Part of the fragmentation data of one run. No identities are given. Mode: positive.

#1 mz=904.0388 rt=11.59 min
m=226.951 i=1.000
m=362.925 i=0.215
m=770.871 i=0.167
m=702.863 i=0.142
m=294.936 i=0.140
m=703.854 i=0.101
m=283.958 i=0.097
m=346.205 i=0.090
m=770.851 i=0.090
m=304.232 i=0.086

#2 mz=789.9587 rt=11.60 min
m=279.084 i=1.000
m=226.950 i=0.818
m=729.533 i=0.607
m=207.105 i=0.536
m=233.082 i=0.441
m=730.530 i=0.365
m=261.078 i=0.306
m=618.405 i=0.306
m=674.463 i=0.306
m=317.172 i=0.294

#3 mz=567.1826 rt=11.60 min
m=362.925 i=1.000
m=226.953 i=0.904
m=158.964 i=0.517
m=430.918 i=0.508
m=265.957 i=0.293
m=294.942 i=0.253
m=498.914 i=0.213
m=497.277 i=0.197
m=564.551 i=0.167
m=565.346 i=0.155

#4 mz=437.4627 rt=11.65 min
m=371.167 i=1.000
m=435.223 i=0.793
m=121.027 i=0.707
m=368.166 i=0.634
m=412.182 i=0.634
m=214.250 i=0.622
m=304.993 i=0.598
m=129.979 i=0.586
m=265.953 i=0.524
m=419.372 i=0.524

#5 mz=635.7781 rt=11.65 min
m=362.928 i=1.000
m=158.965 i=0.968
m=226.952 i=0.966
m=430.914 i=0.726
m=633.452 i=0.419
m=523.324 i=0.260
m=569.317 i=0.233
m=524.343 i=0.213
m=566.340 i=0.147
m=591.460 i=0.135

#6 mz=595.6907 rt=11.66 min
m=226.947 i=1.000
m=158.963 i=0.961
m=362.919 i=0.633
m=258.149 i=0.484
m=296.290 i=0.453
m=552.525 i=0.445
m=525.288 i=0.437
m=526.282 i=0.437
m=232.230 i=0.430
m=553.454 i=0.430

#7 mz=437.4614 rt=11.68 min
m=434.290 i=1.000
m=184.893 i=0.860
m=374.257 i=0.828
m=149.134 i=0.781
m=320.853 i=0.750
m=325.237 i=0.750
m=128.949 i=0.719
m=169.083 i=0.672
m=406.230 i=0.672
m=149.027 i=0.656

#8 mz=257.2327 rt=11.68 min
m=116.103 i=1.000
m=195.149 i=0.914

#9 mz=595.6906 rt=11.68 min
m=226.952 i=1.000
m=525.284 i=0.833
m=254.280 i=0.605
m=553.447 i=0.579
m=228.131 i=0.553
m=593.518 i=0.553
m=154.060 i=0.509
m=579.502 i=0.482
m=541.316 i=0.447
m=216.943 i=0.438

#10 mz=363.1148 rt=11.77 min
m=226.952 i=1.000
m=158.965 i=0.505
m=361.149 i=0.119
m=361.234 i=0.086
m=90.973 i=0.081
m=321.274 i=0.055
m=58.073 i=0.054
m=227.954 i=0.053
m=305.160 i=0.052
m=360.144 i=0.050

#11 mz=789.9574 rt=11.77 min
m=279.088 i=1.000
m=233.079 i=0.579
m=786.578 i=0.554
m=729.524 i=0.491
m=226.952 i=0.463
m=677.419 i=0.460
m=787.579 i=0.460
m=280.086 i=0.414
m=261.072 i=0.386
m=158.963 i=0.302

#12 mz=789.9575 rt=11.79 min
m=279.084 i=1.000
m=261.075 i=0.466
m=233.081 i=0.421
m=280.090 i=0.338
m=787.581 i=0.325
m=786.594 i=0.281
m=677.423 i=0.268
m=730.533 i=0.228
m=297.093 i=0.191
m=223.097 i=0.177

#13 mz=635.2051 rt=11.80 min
m=362.926 i=1.000
m=226.952 i=0.901
m=430.915 i=0.786
m=158.963 i=0.392
m=498.897 i=0.362
m=569.312 i=0.293
m=633.442 i=0.274
m=294.938 i=0.242
m=521.308 i=0.171
m=633.533 i=0.168

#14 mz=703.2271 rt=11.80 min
m=226.950 i=1.000
m=430.913 i=0.541
m=362.928 i=0.254
m=158.965 i=0.225
m=566.886 i=0.210
m=498.902 i=0.148
m=701.397 i=0.124
m=701.585 i=0.097
m=401.935 i=0.094
m=206.133 i=0.078

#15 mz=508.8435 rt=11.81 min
m=507.329 i=1.000
m=469.325 i=0.297
m=423.162 i=0.150
m=303.141 i=0.143
m=443.304 i=0.133
m=441.294 i=0.126
m=381.189 i=0.108
m=209.930 i=0.091
m=279.172 i=0.089
m=232.976 i=0.086

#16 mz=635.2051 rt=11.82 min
m=226.951 i=1.000
m=430.913 i=0.969
m=362.930 i=0.744
m=498.914 i=0.281
m=158.966 i=0.264
m=633.478 i=0.205
m=633.423 i=0.172
m=632.580 i=0.168
m=431.919 i=0.166
m=633.542 i=0.151

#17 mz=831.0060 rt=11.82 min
m=828.558 i=1.000
m=226.950 i=0.270
m=260.168 i=0.234
m=770.551 i=0.229
m=827.708 i=0.208
m=768.549 i=0.178
m=658.436 i=0.176
m=334.162 i=0.170
m=718.447 i=0.153
m=158.963 i=0.144

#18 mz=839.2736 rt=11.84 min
m=226.951 i=1.000
m=566.889 i=0.519
m=430.912 i=0.492
m=770.851 i=0.416
m=634.869 i=0.333
m=702.863 i=0.322
m=362.926 i=0.309
m=837.592 i=0.262
m=836.566 i=0.247
m=158.959 i=0.210

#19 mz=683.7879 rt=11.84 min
m=640.511 i=1.000
m=226.950 i=0.948
m=625.485 i=0.757
m=681.467 i=0.713
m=244.143 i=0.548
m=681.555 i=0.548
m=243.955 i=0.522
m=249.117 i=0.522
m=281.183 i=0.504
m=251.020 i=0.496

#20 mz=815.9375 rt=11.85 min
m=812.637 i=1.000
m=226.948 i=0.883
m=495.562 i=0.775
m=362.928 i=0.694
m=813.733 i=0.676
m=813.607 i=0.613
m=279.087 i=0.603
m=583.864 i=0.586
m=813.696 i=0.559
m=481.823 i=0.532

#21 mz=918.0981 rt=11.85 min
m=226.953 i=1.000
m=914.599 i=0.627
m=378.196 i=0.428
m=915.605 i=0.421
m=495.562 i=0.319
m=265.967 i=0.312
m=494.563 i=0.271
m=849.540 i=0.250
m=321.137 i=0.243
m=854.582 i=0.236

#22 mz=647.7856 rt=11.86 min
m=535.326 i=1.000
m=423.195 i=0.760
m=536.323 i=0.509
m=226.954 i=0.494
m=591.387 i=0.388
m=211.060 i=0.338
m=379.919 i=0.335
m=193.049 i=0.323
m=645.487 i=0.323
m=362.927 i=0.281

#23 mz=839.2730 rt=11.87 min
m=226.952 i=1.000
m=362.921 i=0.494
m=430.913 i=0.473
m=158.959 i=0.372
m=217.103 i=0.339
m=702.864 i=0.294
m=566.885 i=0.280
m=227.961 i=0.220
m=498.904 i=0.177
m=568.894 i=0.171

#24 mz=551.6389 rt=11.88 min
m=481.254 i=1.000
m=551.632 i=0.597
m=549.304 i=0.442
m=395.264 i=0.403
m=230.922 i=0.395
m=518.342 i=0.388
m=226.250 i=0.364
m=298.341 i=0.364
m=470.172 i=0.357
m=482.243 i=0.357

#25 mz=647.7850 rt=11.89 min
m=535.326 i=1.000
m=536.327 i=0.584
m=423.200 i=0.292
m=461.246 i=0.267
m=158.966 i=0.248
m=226.952 i=0.248
m=379.918 i=0.181
m=430.914 i=0.176
m=645.408 i=0.172
m=645.365 i=0.153

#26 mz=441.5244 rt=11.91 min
m=438.500 i=1.000
m=438.240 i=0.571
m=439.243 i=0.524
m=438.330 i=0.469
m=226.946 i=0.461
m=375.243 i=0.453
m=273.112 i=0.383
m=316.156 i=0.375
m=184.888 i=0.359
m=264.175 i=0.359

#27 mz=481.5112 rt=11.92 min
m=441.301 i=1.000
m=442.304 i=0.934
m=213.017 i=0.393
m=411.230 i=0.363
m=395.135 i=0.355
m=204.111 i=0.341
m=212.242 i=0.326
m=163.114 i=0.318
m=438.509 i=0.318
m=479.248 i=0.318

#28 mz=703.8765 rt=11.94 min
m=226.951 i=1.000
m=430.913 i=0.861
m=591.383 i=0.548
m=362.927 i=0.467
m=158.965 i=0.385
m=566.891 i=0.252
m=431.914 i=0.233
m=498.899 i=0.226
m=592.390 i=0.219
m=461.256 i=0.183

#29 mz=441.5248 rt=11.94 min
m=439.237 i=1.000
m=438.500 i=0.821
m=371.166 i=0.698
m=275.108 i=0.670
m=402.964 i=0.510
m=227.200 i=0.500
m=389.131 i=0.500
m=315.180 i=0.481
m=399.290 i=0.481
m=316.213 i=0.434

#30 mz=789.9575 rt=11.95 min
m=226.949 i=1.000
m=279.086 i=0.879
m=447.927 i=0.411
m=297.092 i=0.386
m=729.523 i=0.367
m=786.474 i=0.357
m=788.260 i=0.357
m=787.508 i=0.333
m=251.085 i=0.319
m=294.949 i=0.300

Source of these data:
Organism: Cyanobacteria
Mass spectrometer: maXis
Preparation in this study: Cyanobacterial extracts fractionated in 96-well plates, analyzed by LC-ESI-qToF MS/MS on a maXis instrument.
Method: LC-ESI-qToF MS/MS, maXis
Dataset: Cyanobacteria
